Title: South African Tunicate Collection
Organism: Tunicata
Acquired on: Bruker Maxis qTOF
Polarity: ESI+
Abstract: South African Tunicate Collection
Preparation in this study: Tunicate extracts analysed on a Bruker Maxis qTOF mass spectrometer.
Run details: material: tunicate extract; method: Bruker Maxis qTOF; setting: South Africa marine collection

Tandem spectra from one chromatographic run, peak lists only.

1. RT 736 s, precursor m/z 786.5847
strong (>30%): 279.087 678.422 784.576 786.581
medium (5-30%): 122.095 184.078 205.088 207.103 233.086 235.095 235.136 280.086 297.105 362.245 363.230 396.312 465.291 505.265 506.274 547.285 565.290 595.407 596.411 673.455 674.447 675.457 676.475 677.426 729.524 733.476 760.791 775.965

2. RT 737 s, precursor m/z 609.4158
strong (>30%): 609.417
weak (<5%): 245.226 369.207 441.223 442.238 443.230 607.435

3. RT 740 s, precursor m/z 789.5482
strong (>30%): 789.550
medium (5-30%): 235.098 279.087 297.098 617.403 677.425 729.527 730.528 786.584 787.590
weak (<5%): 189.091 205.085 207.102 208.110 217.087 233.083 236.100 251.093 252.097 261.075 280.089 281.094 298.103 348.180 353.158 505.275 562.337 565.296 618.405 619.408 674.465 675.459 678.428 679.429 731.537 785.574

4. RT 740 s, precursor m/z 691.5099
strong (>30%): 691.511
medium (5-30%): 467.259 577.372 579.387 580.387 689.495
weak (<5%): 115.086 353.113 355.151 372.209 449.251 465.244 578.371 581.390 688.502 689.665

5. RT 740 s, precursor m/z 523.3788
strong (>30%): 523.377
weak (<5%): 298.353 437.233 521.390

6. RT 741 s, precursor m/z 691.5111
strong (>30%): 689.492 691.508
medium (5-30%): 577.365 578.365 579.383 580.389
weak (<5%): 338.139 353.120 465.240 467.262 468.268 475.288 505.311 581.387 687.505 688.446 689.377

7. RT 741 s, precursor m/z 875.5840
strong (>30%): 323.111 875.578
medium (5-30%): 213.090 221.088 241.089 245.083 259.096 277.105 287.091 305.103 324.117 379.173 591.317 703.424 704.433 815.562 872.611 873.627
weak (<5%): 133.064 209.079 210.077 229.102 244.115 269.077 295.114 306.111 308.072 328.155 333.172 346.168 361.157 362.151 519.368 764.468 816.555 817.568

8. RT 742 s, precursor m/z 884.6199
strong (>30%): 884.620
medium (5-30%): 122.098 374.161 375.161 392.169 712.471 772.497 773.503 824.595 825.602
weak (<5%): 145.065 165.057 254.151 256.169 261.120 270.944 272.168 278.154 282.153 300.161 302.177 310.144 318.177 328.156 329.162 330.170 346.164 394.172 600.349 674.354 713.485 748.041 826.600 875.593 881.836 882.794

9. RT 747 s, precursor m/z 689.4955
strong (>30%): 577.376 689.503
medium (5-30%): 353.119 388.234 465.245 466.252 522.314 578.375 579.378 633.437 686.506 687.600
weak (<5%): 335.113 354.124 391.158 521.297 559.367 577.157 580.393 686.445 687.528

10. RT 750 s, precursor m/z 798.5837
strong (>30%): 686.462 798.583
medium (5-30%): 399.241 409.939 444.210 574.334 575.345 595.595 687.462 688.438 794.533 795.615 796.506 796.611

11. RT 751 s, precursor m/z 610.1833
strong (>30%): 221.086 239.095 266.999 285.010 299.063 355.069 356.071 610.182
medium (5-30%): 147.064 149.044 150.046 167.054 222.087 225.045 240.095 241.095 267.998 281.054 282.050 286.015 286.039 287.015 300.064 344.973 357.071 358.073 371.107 400.985 401.983 402.994 415.034 418.996 490.055 577.123 578.117 579.121

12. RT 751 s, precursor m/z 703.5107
strong (>30%): 591.386 703.509
medium (5-30%): 461.251 479.262 480.268 592.393
weak (<5%): 160.095 184.072 367.121 395.166 461.290 462.271 517.333 593.403 645.491 701.429

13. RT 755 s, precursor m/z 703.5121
strong (>30%): 703.513
medium (5-30%): 479.265 591.388 592.392
weak (<5%): 253.070 349.126 350.146 367.139 368.153 451.261 461.251 462.253 480.266 517.309 535.323 536.326 593.394 619.757 647.446 648.457

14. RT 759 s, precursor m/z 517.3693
strong (>30%): 143.017 329.214
medium (5-30%): 91.003 105.005 115.026 128.047 133.027 144.020 145.017 161.026 330.223 331.205 347.225 515.375 515.416 517.367

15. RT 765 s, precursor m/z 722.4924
strong (>30%): 495.266 551.327 663.453 685.435
medium (5-30%): 439.203 440.209 496.268 497.270 552.332 607.391 608.394 664.457 665.462 686.436
weak (<5%): 383.140 553.336 609.404

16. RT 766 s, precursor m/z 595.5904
strong (>30%): 595.591
medium (5-30%): 373.352 537.403 593.950

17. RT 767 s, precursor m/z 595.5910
strong (>30%): 595.597
weak (<5%): 314.292 373.373 537.412 538.395 580.595 592.383 593.608

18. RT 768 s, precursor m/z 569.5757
strong (>30%): 569.577
medium (5-30%): 347.345 359.357 497.476
weak (<5%): 316.284 319.314 320.323 359.335 482.261 485.482

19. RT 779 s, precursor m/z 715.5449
strong (>30%): 715.550
medium (5-30%): 159.068 587.667 647.557 648.550 713.517 713.571
weak (<5%): 713.660

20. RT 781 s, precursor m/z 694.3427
strong (>30%): 653.317 654.320 655.321 656.321
medium (5-30%): 597.256 637.280 638.287 653.440 691.461
weak (<5%): 387.193 639.276 657.313 692.375 692.666

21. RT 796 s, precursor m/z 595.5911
strong (>30%): 595.592
weak (<5%): 195.068 316.296 340.348 345.331 355.293 373.348 385.354 567.556 580.562 593.536

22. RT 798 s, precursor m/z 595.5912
strong (>30%): 595.592
medium (5-30%): 236.987 345.322 358.373
weak (<5%): 373.343 593.565

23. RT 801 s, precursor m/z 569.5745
strong (>30%): 569.576
medium (5-30%): 283.282 330.197 567.266
weak (<5%): 262.244 310.309 319.317 345.334

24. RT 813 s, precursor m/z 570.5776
strong (>30%): 554.549 567.424 570.580
medium (5-30%): 316.287 332.323 568.424

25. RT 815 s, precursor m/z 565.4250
strong (>30%): 565.427
weak (<5%): 311.311 563.480

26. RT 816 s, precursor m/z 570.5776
strong (>30%): 570.580
medium (5-30%): 319.321 333.327 347.352 373.367 567.438 568.444 568.582

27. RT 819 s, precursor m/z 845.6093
strong (>30%): 845.609
medium (5-30%): 185.125 207.101 233.079 235.102 279.089 280.094 297.095 424.869 477.347 561.338 621.354 673.461 674.477 730.508 733.481 734.488 735.517 785.583 786.583 842.650 843.641
weak (<5%): 182.189 449.218 787.601

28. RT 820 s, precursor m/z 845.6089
strong (>30%): 845.610
medium (5-30%): 207.103 235.098 261.071 279.082 297.099 621.357 673.460 733.488 785.583 786.587 842.644 843.652
weak (<5%): 177.089 182.188 187.067 189.090 205.091 217.088 233.086 251.086 280.092 298.103 305.174 431.209 561.333 562.334 604.369 674.454 723.489 734.490 735.490 787.589 788.592

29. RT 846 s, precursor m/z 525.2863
strong (>30%): 525.285
medium (5-30%): 129.997 523.256 523.310

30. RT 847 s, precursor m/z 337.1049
strong (>30%): 337.104
medium (5-30%): 224.126 335.213 335.249 335.310
